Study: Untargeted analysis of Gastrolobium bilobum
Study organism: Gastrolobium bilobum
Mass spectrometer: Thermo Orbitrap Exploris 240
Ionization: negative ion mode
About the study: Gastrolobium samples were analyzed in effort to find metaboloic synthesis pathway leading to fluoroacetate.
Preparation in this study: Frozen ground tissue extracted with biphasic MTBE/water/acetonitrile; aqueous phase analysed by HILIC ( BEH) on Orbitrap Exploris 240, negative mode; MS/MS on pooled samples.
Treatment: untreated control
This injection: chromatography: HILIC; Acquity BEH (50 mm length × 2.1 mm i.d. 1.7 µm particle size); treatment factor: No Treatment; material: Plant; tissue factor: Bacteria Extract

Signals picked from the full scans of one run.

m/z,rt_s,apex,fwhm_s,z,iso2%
451.2750,11,5.2e4,2,-,-
83.9310,11,4.8e4,2,-,-
184.9843,11,4.2e4,5,-,-
129.0195,11,3.6e4,2,-,-
249.1497,11,1.1e5,2,-,-
102.9378,11,1.1e5,3,-,-
307.1951,11,1.0e5,2,-,-
387.2514,11,8.9e4,2,-,-
426.2861,11,7.2e4,1,-,-
434.2679,11,5.5e4,2,-,-
163.9858,11,3.4e4,6,-,-
417.2605,11,1.1e5,1,-,-
434.2143,11,1.1e5,1,-,-
241.1445,11,1.0e5,2,-,-
253.1446,11,1.0e5,1,-,-
255.1602,11,8.4e4,1,-,-
384.2761,11,7.5e4,1,-,-
447.1666,11,1.3e5,1,-,-
449.2791,11,1.2e5,2,-,-
279.1616,11,1.1e5,3,-,-
183.0663,11,5.9e4,2,-,-
415.3259,12,7.3e4,1,-,-
479.2975,12,6.9e4,1,-,-
453.2585,12,1.0e5,1,-,-
319.1874,12,6.8e4,1,-,-
271.1915,12,2.9e4,2,-,-
475.0712,12,1.1e5,1,-,-
477.2816,12,9.7e4,1,-,-
215.1653,12,9.0e4,2,-,-
435.2716,12,8.6e4,1,-,-
439.1529,12,7.8e4,1,-,-
216.8538,12,6.1e4,3,-,-
240.1607,12,4.8e4,2,-,-
213.1133,13,1.1e5,1,-,-
420.2356,13,1.1e5,1,-,-
243.0875,13,7.0e4,1,-,-
332.0219,13,6.1e4,1,-,-
201.1496,13,5.2e4,2,-,-
87.0200,13,3.2e4,2,-,-
271.1187,13,2.1e4,2,-,-
257.2122,13,1.2e5,1,-,-
227.0599,13,1.1e5,3,-,-
199.0975,13,9.2e4,1,-,-
187.1340,13,8.5e4,2,-,-
621.3463,13,8.3e4,1,-,-
288.1819,13,3.7e4,2,-,-
241.1080,13,8.2e4,1,-,-
228.9812,13,6.1e4,1,-,-
137.8918,13,6.0e4,4,-,-
197.0820,13,4.6e4,3,-,-
257.1759,13,4.4e4,2,-,-
151.0400,13,2.4e4,3,-,-
243.1602,13,1.2e5,1,-,-
185.0820,13,7.8e4,2,-,-
212.9108,13,6.8e4,3,-,-
154.0146,13,4.2e4,1,-,-
270.9918,13,2.9e4,1,-,-
138.8902,13,2.1e4,2,-,-
256.1919,14,1.1e5,1,-,-
171.0663,14,9.3e4,1,-,-
312.8362,14,6.2e4,2,-,-
366.1995,14,5.8e4,1,-,-
159.1027,14,5.6e4,2,-,-
152.0353,14,4.2e4,1,-,-
295.1549,14,3.1e4,1,-,-
163.8973,14,2.0e4,2,-,-
171.1026,14,1.9e4,1,-,-
199.8050,14,1.3e5,1,-,-
379.1559,14,1.1e5,1,-,-
200.9497,14,1.0e5,1,-,-
200.8589,14,8.1e4,2,-,-
132.9002,14,7.7e4,3,-,-
213.0768,14,4.9e4,3,-,-
91.0110,14,4.3e4,3,-,-
185.9112,14,4.1e4,2,-,-
257.8565,14,3.8e4,2,-,-
217.1193,14,3.0e4,2,-,-
285.1346,14,6.4e4,2,-,-
145.0870,14,4.5e4,1,-,-
299.1494,14,3.8e4,2,-,-
91.0254,14,2.1e4,2,-,-
157.0507,14,5.7e4,1,-,-
335.1821,15,8.4e4,1,-,-
353.1608,15,6.7e4,1,-,-
271.1550,15,6.3e4,2,-,-
381.1919,15,5.3e4,1,-,-
131.0714,15,5.2e4,1,-,-
273.1344,15,4.4e4,1,-,-
357.1559,15,3.5e4,2,-,-
343.1397,15,1.2e5,1,-,-
227.0925,15,1.2e5,2,-,-
213.1133,15,9.9e4,1,-,-
137.0356,15,8.4e4,1,-,-
229.1081,15,8.3e4,1,-,-
233.9362,15,6.7e4,2,-,-
215.0925,15,5.3e4,2,-,-
59.0138,15,4.8e4,1,-,-
285.1708,15,4.5e4,1,-,-
217.1083,15,3.8e4,2,-,-
201.0768,15,3.5e4,1,-,-
257.1029,15,3.0e4,2,-,-
427.2337,15,1.2e5,1,-,-
237.0769,15,1.1e5,1,-,-
199.0613,15,5.2e4,2,-,-
249.9422,15,3.5e4,5,-,-
116.0070,15,1.1e5,1,-,-
255.9319,15,1.0e5,1,-,-
222.8300,15,6.9e4,2,-,-
224.8270,15,6.6e4,1,-,-
120.0316,15,5.9e4,2,-,-
138.0197,15,5.5e4,2,-,-
391.8710,15,2.8e4,3,-,-
249.9219,16,1.2e5,3,-,-
362.8753,16,1.1e5,3,1,-
221.8746,16,1.0e5,2,-,-
455.1390,16,8.0e4,2,-,-
204.9320,16,7.6e4,2,-,-
259.8162,16,7.5e4,2,-,-
63.9926,16,3.2e4,3,-,-
438.2315,16,2.5e4,2,-,-
207.0509,16,2.3e4,4,-,-
265.9118,16,9.8e4,1,-,-
223.8724,16,7.9e4,2,-,-
207.9187,16,7.5e4,2,-,-
218.8764,16,7.5e4,2,-,-
247.8922,16,6.8e4,1,-,-
162.8391,16,5.9e4,1,-,-
316.9211,16,5.7e4,1,-,-
160.8421,16,5.7e4,2,-,-
224.9088,16,4.5e4,1,-,-
207.0698,16,3.2e4,2,-,-
197.8899,16,2.9e4,2,-,-
235.9536,16,8.8e4,2,-,-
304.0861,16,7.2e4,1,-,-
198.8507,16,6.2e4,2,-,-
175.9811,16,5.9e4,3,-,-
226.9092,16,5.2e4,1,-,-
148.9702,16,3.2e4,2,-,-
204.9245,17,6.0e4,2,-,-
208.9347,17,3.8e4,5,-,-
150.8896,17,2.9e4,6,-,-
194.9243,17,2.9e4,2,-,-
316.7392,17,2.0e4,3,-,-
171.0121,17,7.4e4,1,-,-
173.8288,17,6.7e4,2,-,-
159.8869,17,4.3e4,3,-,-
157.8718,17,3.1e4,5,-,-
155.8741,17,6.4e4,2,-,-
257.8566,17,5.4e4,5,-,-
273.8912,17,4.5e4,5,-,-
209.9189,17,3.7e4,3,-,-
174.8871,17,3.0e4,3,-,-
223.9083,17,2.9e4,5,-,-
202.9063,17,2.9e4,3,-,-
160.9356,17,2.7e4,3,-,-
165.8945,17,2.2e4,2,-,-
117.9286,17,8.7e4,5,-,-
328.8102,17,4.5e4,3,-,-
199.8509,17,4.5e4,3,-,-
262.9078,17,3.9e4,13,-,-
140.9861,17,2.4e4,2,-,-
313.8365,18,7.4e4,3,-,-
328.8499,18,5.8e4,3,-,-
184.9160,18,3.1e4,3,-,-
288.9143,18,2.1e4,2,-,-
138.8900,18,1.9e4,3,-,-
156.0183,18,1.7e4,2,-,-
185.9112,18,1.2e5,12,-,-
284.8412,18,6.2e4,2,-,-
329.1244,18,5.7e4,2,-,-
202.8821,18,3.8e4,3,-,-
216.9446,18,2.9e4,4,-,-
194.9886,18,2.8e4,5,-,-
104.9538,18,2.8e4,4,-,-
325.8443,18,2.6e4,3,-,-
245.8751,18,2.6e4,3,-,-
338.8785,18,2.5e4,3,-,-
198.8643,18,2.2e4,3,-,-
201.1133,18,2.1e4,2,-,-
319.0954,18,1.5e4,2,-,-
348.9072,18,1.1e5,4,-,-
180.9730,18,5.3e4,5,-,-
216.9808,18,4.7e4,1,-,-
201.8590,18,3.7e4,3,-,-
280.8983,18,3.4e4,3,-,-
92.9279,18,3.4e4,4,-,-
399.8444,18,3.2e4,5,-,-
310.8416,18,3.1e4,3,-,-
213.9109,18,2.7e4,3,-,-
356.1599,18,2.4e4,3,-,-
253.7936,18,2.0e4,1,-,-
244.8486,18,6.4e4,3,-,-
248.9604,18,4.8e4,5,-,-
97.0659,18,4.8e4,1,-,-
289.8906,18,3.5e4,5,-,-
217.8539,18,3.5e4,3,-,-
314.8350,18,1.9e4,2,-,-
258.9916,19,1.0e5,1,-,-
137.0356,19,6.8e4,3,-,-
272.8832,19,3.9e4,4,-,-
